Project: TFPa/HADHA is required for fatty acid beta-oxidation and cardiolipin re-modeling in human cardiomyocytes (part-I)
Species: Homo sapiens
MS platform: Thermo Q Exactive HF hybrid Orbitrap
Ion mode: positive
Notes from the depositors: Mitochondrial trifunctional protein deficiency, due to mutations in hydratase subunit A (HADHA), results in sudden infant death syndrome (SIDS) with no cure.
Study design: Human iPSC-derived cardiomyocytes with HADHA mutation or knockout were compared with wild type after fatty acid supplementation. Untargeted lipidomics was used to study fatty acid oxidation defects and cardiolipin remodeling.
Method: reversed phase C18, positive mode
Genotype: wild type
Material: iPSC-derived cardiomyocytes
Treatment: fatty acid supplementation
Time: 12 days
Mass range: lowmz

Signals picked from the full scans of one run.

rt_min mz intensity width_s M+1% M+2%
3.46 658.4418 2.3e5 2 - -
3.46 196.8651 1.5e5 7 - -
3.46 383.3996 1.3e5 2 - -
3.47 527.4029 3.0e5 3 61 -
3.48 214.0671 1.3e5 3 - -
3.48 395.3133 4.6e5 2 33 -
3.48 458.4205 2.3e5 3 - -
3.48 278.8933 1.6e5 11 - -
3.48 390.3579 1.5e5 2 - -
3.48 510.4510 1.4e5 2 - -
3.49 381.2976 3.7e5 18 - -
3.49 505.3892 2.5e5 2 56 -
3.50 164.9205 2.5e5 37 - -
3.50 423.3077 1.4e5 3 - -
3.51 406.3889 2.7e5 2 - -
3.51 483.3765 2.1e5 2 - -
3.51 388.3935 1.5e5 2 - -
3.52 389.3624 2.4e5 2 - -
3.52 164.9299 2.3e5 25 - -
3.52 579.2924 2.1e5 9 - -
3.52 409.3785 4.0e5 2 30 -
3.53 214.1086 2.0e5 4 - -
3.54 214.1016 8.1e5 56 - -
3.54 212.0742 3.3e5 90 - -
3.54 461.3627 3.3e5 3 33 -
3.55 196.1591 1.5e5 7 - -
3.55 364.3573 1.2e6 2 19 -
3.55 130.1616 2.9e5 8 - -
3.56 198.1766 2.3e5 5 - -
3.56 208.8910 1.4e5 24 - -
3.58 722.4311 1.4e6 2 45 14
3.58 665.3475 4.2e5 2 - -
3.58 694.3989 2.2e5 2 51 -
3.58 458.4201 1.3e5 2 - -
3.58 659.2657 1.3e5 2 - -
3.60 684.4963 7.8e5 3 49 -
3.61 342.1676 1.7e5 3 - -
3.61 435.3942 1.5e5 2 - -
3.61 437.3244 1.3e5 3 - -
3.61 438.3484 1.8e5 5 - -
3.61 279.1448 1.5e5 10 - -
3.62 196.1798 1.5e5 5 - -
3.62 142.9481 1.4e5 7 - -
3.63 480.3955 1.5e5 5 - -
3.64 150.0267 1.5e6 7 - -
3.64 476.3289 8.7e5 2 32 -
3.64 546.4073 5.2e5 2 33 -
3.64 459.3022 4.8e5 2 33 -
3.64 360.3236 4.3e5 3 22 -
3.64 504.3602 3.0e5 2 31 -
3.64 481.2839 2.1e5 2 - -
3.64 560.4224 1.8e5 2 - -
3.64 382.3790 1.6e5 2 - -
3.64 135.0838 3.9e5 18 - -
3.64 640.4335 3.5e5 3 40 -
3.64 130.1612 3.4e5 6 - -
3.64 214.0705 2.2e5 13 - -
3.64 662.4163 1.5e5 3 - -
3.65 196.1591 1.6e5 6 - -
3.66 660.4960 1.7e5 2 - -
3.66 774.5639 1.3e5 2 - -
3.67 702.2137 1.3e6 2 62 50
3.67 548.4678 7.0e5 2 40 -
3.67 483.3444 4.4e5 2 33 -
3.67 464.4311 3.5e5 3 - -
3.67 429.3729 1.7e5 3 - -
3.68 461.3626 1.4e6 2 33 -
3.68 562.4832 3.5e5 2 - -
3.68 691.4182 2.9e5 13 - -
3.68 254.8238 1.6e5 9 - -
3.68 196.1797 1.5e5 5 - -
3.69 472.1127 9.5e5 3 - -
3.69 303.1469 2.0e5 36 - -
3.69 218.9197 1.6e5 34 - -
3.69 411.3388 1.4e5 4 - -
3.70 471.1052 9.5e5 3 - -
3.70 473.1012 5.6e5 3 - -
3.70 474.1099 4.9e5 3 24 -
3.70 144.1747 4.2e5 58 - -
3.70 214.9527 2.0e5 3 - -
3.70 213.2315 2.0e5 4 - -
3.70 559.2173 1.3e5 2 - -
3.71 233.1121 3.6e5 31 - -
3.71 214.0990 6.4e5 4 - -
3.72 465.3766 2.9e5 11 - -
3.72 692.4210 1.6e5 7 - -
3.72 425.3025 1.4e5 2 - -
3.72 454.2926 1.4e5 6 - -
3.73 216.9226 4.5e5 56 - -
3.73 190.0499 1.4e5 3 - -
3.74 506.4204 7.3e5 16 36 -
3.74 463.3526 1.6e5 12 46 -
3.74 288.9218 1.3e5 14 - -
3.74 463.3780 1.6e5 3 - -
3.75 464.3731 1.2e6 14 - -
3.75 317.1148 4.8e5 46 - -
3.75 256.8206 2.1e5 10 - -
3.75 220.9344 1.5e5 43 - -
3.76 214.1052 3.0e5 36 - -
3.76 259.1473 1.7e5 10 - -
3.76 214.1483 1.4e5 5 - -
3.78 135.0837 4.6e5 34 - -
3.78 612.4041 1.6e5 4 49 96
3.78 464.4307 1.6e5 2 - -
3.78 836.5430 1.6e5 2 54 -
3.79 368.1534 1.3e5 4 - -
3.82 420.4044 1.4e5 3 - -
3.83 522.4726 2.9e5 3 41 -
3.83 839.4812 2.8e5 3 48 -
3.83 196.1589 1.5e5 13 - -
3.83 496.3995 1.3e5 2 - -
3.84 812.5441 5.0e5 3 49 10
3.84 817.4982 3.8e5 3 57 -
3.84 361.2733 2.6e5 3 - -
3.84 795.5158 1.4e5 3 61 -
3.85 159.0303 5.2e5 82 - -
3.85 582.3940 2.9e5 5 44 -
3.85 186.0544 1.3e5 5 - -
3.87 553.4073 2.2e5 14 - -
3.87 342.1677 1.9e5 7 - -
3.87 146.0634 1.7e5 68 - -
3.87 130.1646 1.5e5 17 - -
3.88 480.4058 1.8e5 2 - -
3.88 520.4360 3.6e5 18 42 -
3.89 214.0739 4.3e5 49 - -
3.89 214.0317 1.5e5 3 - -
3.90 788.5435 1.2e6 3 40 14
3.90 793.4989 1.1e6 3 47 15
3.90 642.2100 7.6e5 2 - -
3.90 815.4811 7.4e5 3 51 -
3.90 771.5169 5.5e5 3 45 -
3.90 643.2108 5.1e5 2 63 25
3.90 447.3830 3.6e5 2 - -
3.90 579.2926 3.0e5 30 - -
3.90 279.1770 2.3e5 72 - -
3.90 130.1615 2.2e5 6 - -
3.90 873.4391 2.0e5 3 59 45
3.90 753.5066 1.6e5 1 - -
3.91 156.1131 9.4e5 9 - -
3.92 934.6406 8.0e5 3 53 23
3.92 939.5953 4.5e5 3 73 -
3.93 344.2948 7.1e5 3 27 -
3.93 955.5696 2.3e5 3 - -
3.94 433.3311 8.7e5 8 29 -
3.94 636.4964 7.8e5 2 39 -
3.94 455.3131 5.3e5 7 - -
3.94 196.1589 1.6e5 5 - -
3.95 170.0964 2.4e5 176 - -
3.96 214.0774 8.7e5 49 - -
3.96 496.3996 2.8e5 3 46 -
3.96 580.5147 1.6e5 3 - -
3.96 524.4312 1.3e5 2 - -
3.97 214.0800 9.0e5 19 - -
3.97 196.1591 1.6e5 6 - -
3.98 236.0729 7.5e5 47 - -
3.98 485.3601 2.8e5 3 - -
3.98 564.4986 1.4e5 2 - -
3.98 480.4054 6.0e5 2 40 -
3.98 463.3781 5.0e5 3 - -
3.98 550.4830 3.3e5 3 50 -
3.98 453.4775 1.8e5 3 47 -
3.98 214.1479 1.7e5 13 - -
3.98 456.3164 1.6e5 7 - -
3.99 508.4363 2.6e5 3 - -
4.02 814.5591 1.6e5 4 63 -
4.02 838.5593 1.6e5 3 47 -
4.02 196.1794 1.4e5 8 - -
4.02 662.5116 1.4e5 3 30 -
4.02 225.2092 4.0e5 29 - -
4.02 592.4338 2.6e5 3 43 -
4.02 337.2737 2.1e5 2 - -
4.02 437.4097 1.6e5 2 - -
4.02 614.4094 1.5e5 8 56 -
4.05 1153.7206 6.8e5 4 62 22
4.05 1175.7020 5.0e5 3 54 25
4.05 188.0547 4.2e5 71 - -
4.05 1197.6824 2.1e5 4 58 -
4.05 214.1017 7.8e5 16 - -
4.05 712.5279 6.4e5 3 38 -
4.05 697.5248 1.7e5 3 - -
4.06 210.3155 1.6e5 5 - -
4.06 217.9666 1.3e5 5 - -
4.07 675.5435 7.3e5 3 44 4
4.07 342.1677 1.5e5 10 - -
4.08 130.1613 3.5e5 9 - -
4.09 254.8237 1.5e5 5 - -
4.09 213.2307 1.5e5 5 - -
4.09 214.9538 1.4e5 5 - -
4.10 776.2322 8.7e5 3 62 55
4.10 226.9512 3.3e5 60 - -
4.10 728.5224 1.8e5 4 35 -
4.10 382.3225 1.5e5 2 - -
4.10 864.5733 1.3e5 2 - -
4.11 668.4648 2.5e5 3 58 -
4.12 740.5463 2.8e5 3 54 -
4.12 436.3225 1.7e5 3 - -
4.12 653.4414 1.3e5 2 - -
4.13 670.4676 9.7e5 3 50 11
4.13 688.5273 1.3e5 3 - -
4.14 214.0330 1.5e5 9 - -
4.14 435.3595 3.4e5 3 25 -
4.14 522.4641 1.7e5 2 - -
4.14 769.4982 1.6e5 3 - -
4.14 764.5429 1.5e5 2 - -
4.14 313.2736 1.3e5 3 - -
4.15 723.5412 5.3e5 3 38 -
4.15 214.0704 2.7e5 4 - -
4.15 214.1053 2.7e5 5 - -
4.15 797.5320 2.1e5 3 52 -
4.15 781.4996 1.3e5 2 - -
4.16 814.5592 5.4e5 4 52 -
4.16 125.0709 1.3e5 4 - -
4.17 678.5068 8.4e5 3 43 -
4.17 463.3780 4.5e5 3 - -
4.17 819.5143 4.3e5 3 49 -
4.17 469.3289 2.1e5 7 - -
4.17 130.1646 1.9e5 10 - -
4.17 340.3573 1.8e5 2 - -
4.17 538.3677 6.0e5 4 34 -
4.17 480.4040 3.3e5 3 35 -
4.17 841.4970 2.7e5 4 57 -
4.17 361.2734 2.6e5 3 - -
4.17 352.3572 1.3e5 5 - -
4.17 190.0499 1.3e5 9 - -
4.17 840.5739 1.3e5 5 - -
4.18 757.5225 3.0e5 4 44 -
4.18 869.6472 2.2e5 4 69 -
4.18 778.5375 1.5e5 3 - -
4.18 130.1643 1.5e5 4 - -
4.19 537.3290 1.1e6 3 28 32
4.19 516.4618 2.1e5 3 25 -
4.19 210.0583 1.8e5 24 - -
4.19 804.5530 1.8e5 3 29 -
4.19 415.2115 1.6e5 22 - -
4.20 495.3444 1.3e6 3 28 3
4.20 457.3885 1.2e6 3 25 -
4.20 558.5091 8.4e5 4 41 7
4.20 544.4936 7.5e5 4 36 -
4.20 547.3580 5.8e5 3 32 -
4.20 501.4260 4.1e5 3 - -
4.20 530.4770 3.0e5 3 43 -
4.20 564.3481 1.8e5 3 - -
4.20 247.1665 1.3e5 3 - -
4.21 447.3466 7.9e5 12 31 -
4.21 129.1022 6.5e5 178 - -
4.21 213.1618 2.9e5 2 - -
4.21 773.5325 1.1e6 4 42 13
4.21 925.7471 8.1e5 2 59 -
4.22 448.3907 5.5e5 3 28 -
4.23 755.5221 2.0e5 2 - -
4.24 817.4963 1.1e6 3 42 -
4.24 492.4404 1.1e6 3 31 -
4.24 548.5037 3.2e5 2 37 -
4.24 875.4548 3.0e5 4 - -
4.24 383.3307 2.8e5 3 - -
4.24 534.4876 2.5e5 2 - -
4.24 214.1087 2.1e5 15 - -
4.24 535.4945 1.8e5 3 - -
4.24 303.1469 1.7e5 2 - -
4.24 219.0474 5.3e5 86 - -
4.24 427.3778 4.3e5 3 39 -
4.24 444.4045 4.0e5 3 29 -
4.24 125.1073 3.0e5 25 - -
4.24 198.1766 2.4e5 4 - -
4.24 449.3600 2.4e5 3 - -
4.24 579.2926 1.6e5 2 - -
4.24 214.1473 1.5e5 3 - -
4.24 214.0670 1.5e5 4 - -
4.25 214.1013 6.6e5 2 - -
4.25 472.4359 1.7e5 4 - -
4.25 214.1454 1.4e5 6 - -
4.26 854.5691 3.0e5 3 - -
4.27 156.1131 1.1e6 10 - -
4.27 728.5224 7.0e5 4 51 -
4.27 259.1473 2.4e5 4 - -
4.27 274.2741 1.4e5 24 - -
4.27 897.4816 1.9e5 3 - -
4.28 903.4971 1.1e6 4 47 13
4.28 187.0575 4.4e5 82 10 -
4.28 437.3605 2.1e5 3 - -
4.28 214.0705 2.0e5 4 - -
4.28 279.1448 1.8e5 24 - -
4.28 614.4085 1.7e5 10 - -
4.28 196.1591 1.5e5 11 - -
4.29 300.1444 5.8e5 235 - -
4.29 776.5201 5.7e5 3 49 9
4.29 447.3830 3.4e5 3 - -
4.29 961.4548 2.3e5 4 72 42
4.29 371.2403 2.3e5 15 - -
4.30 190.0498 1.5e5 5 - -
4.31 479.3922 4.5e5 23 - -
4.32 132.1382 5.3e5 51 - -
4.32 879.4962 1.4e5 3 - -
4.33 929.5122 7.7e5 4 50 18
4.33 857.5147 4.2e5 4 60 -
4.33 987.4699 1.9e5 2 47 45
4.33 711.5413 1.7e5 2 28 -
4.33 774.5654 1.4e5 3 29 -
4.33 923.4961 1.4e5 3 - -
4.34 236.1675 1.0e6 26 - -
4.34 575.5033 8.1e5 4 47 6
4.34 852.5589 6.8e5 4 55 17
4.34 835.5330 2.9e5 4 51 -
4.34 214.1120 1.4e5 5 - -
4.34 156.1131 1.1e6 4 - -
4.34 821.5299 1.4e5 3 - -
4.35 214.0999 6.3e5 10 - -
4.35 784.5119 6.2e5 4 48 8
4.35 721.5852 4.8e5 3 41 -
4.35 840.5738 1.4e5 3 - -
4.36 704.5224 1.5e6 8 39 10
4.36 339.2893 2.3e5 4 - -
4.36 816.5748 2.1e5 4 41 -
4.36 214.0313 1.3e5 21 - -
4.37 752.5197 5.4e5 4 54 -
4.37 806.4942 1.6e5 4 49 -
4.37 830.5693 1.4e6 3 48 16
4.37 135.0838 4.1e5 9 - -
4.37 214.1052 3.3e5 26 - -
4.37 265.1435 1.9e5 41 - -
4.37 747.6009 1.6e5 3 60 -
4.38 716.2293 4.6e5 3 63 56
4.38 195.1573 2.7e5 236 - -
4.38 196.1591 1.6e5 6 - -
4.39 198.1766 2.1e5 4 - -
4.40 601.5189 5.5e5 4 41 7
4.40 883.5307 3.8e5 4 58 -
4.40 562.5669 3.1e5 3 33 -
4.40 861.5489 2.2e5 3 76 -
4.40 130.1637 1.9e5 14 - -
4.41 878.5748 5.8e5 4 45 16
4.41 810.5277 3.6e5 5 59 11
4.41 283.2744 2.3e5 47 - -
4.41 905.5122 2.2e5 4 71 -
4.42 856.5852 3.0e5 3 55 -
4.42 782.4946 1.8e5 5 50 -
4.42 832.5100 1.5e5 4 30 -
4.43 214.1015 7.3e5 11 - -
4.43 760.5127 5.2e5 4 44 -
4.43 216.9227 2.8e5 13 - -
4.43 196.1797 1.5e5 5 - -
4.43 531.4077 2.8e5 3 - -
4.43 218.1207 1.3e5 3 - -
4.43 553.3901 1.3e5 3 - -
4.44 741.5525 3.2e5 4 52 -
4.46 698.4991 3.5e5 3 31 -
4.46 130.1614 3.1e5 19 - -
4.46 721.5770 1.5e5 4 - -
4.46 303.1470 1.3e5 12 - -
4.46 130.1530 1.3e5 2 - -
4.47 828.5515 1.3e6 4 53 17
4.47 802.5358 1.0e6 3 48 13
4.47 664.5276 9.5e5 4 34 6
4.47 226.9512 1.9e5 12 - -
4.47 861.4968 1.3e5 3 - -
4.49 883.5303 3.3e5 3 48 -
4.49 861.5481 2.4e5 3 - -
4.49 435.3216 2.3e5 23 - -
4.49 905.5116 2.1e5 3 - -
4.49 900.6011 1.9e5 3 48 -
4.49 787.5301 1.7e5 3 - -
4.50 156.1131 1.1e6 7 - -
4.50 325.2203 8.8e5 70 - -
4.50 778.5356 6.3e5 5 51 -
4.50 601.5190 5.1e5 4 48 -
4.50 352.2482 5.0e5 70 - -
4.50 381.2829 4.4e5 38 10 -
4.50 878.5753 4.3e5 4 66 -
4.50 809.5778 3.9e5 4 - -
4.50 575.5035 2.7e5 3 50 -
4.50 764.5436 2.6e5 3 40 -
4.50 738.5070 2.6e5 3 64 -
4.50 279.1410 2.6e5 70 - -
4.50 886.5088 2.4e5 4 - -
4.50 738.5436 2.2e5 2 - -
4.50 769.4980 2.2e5 3 - -
4.50 196.1592 1.8e5 12 - -
4.50 247.1665 1.5e5 7 - -
4.50 791.4807 1.3e5 2 - -
4.50 832.5848 3.3e5 4 55 -
4.50 842.5895 2.2e5 3 - -
4.50 313.2735 1.7e5 4 - -
4.50 747.5164 1.4e5 3 - -
4.52 259.1472 1.6e5 7 - -
4.52 200.1919 1.4e5 5 - -
4.52 214.9540 1.4e5 7 - -
4.52 371.3153 1.4e5 4 - -
4.53 192.1383 3.3e5 83 - -
4.53 213.2302 1.6e5 6 - -
4.53 130.1651 1.4e5 2 - -
4.53 210.3129 1.4e5 6 - -
4.53 170.1174 1.3e5 2 - -
4.53 1046.6593 4.3e5 4 58 26
4.53 1024.6771 3.6e5 4 58 10
4.53 338.2326 3.4e5 70 - -
4.53 385.3462 2.6e5 3 - -
4.53 771.5134 2.0e5 3 - -
4.53 845.5541 1.5e5 2 - -
4.54 904.5905 5.8e5 3 52 -
4.54 627.5347 5.2e5 3 41 -
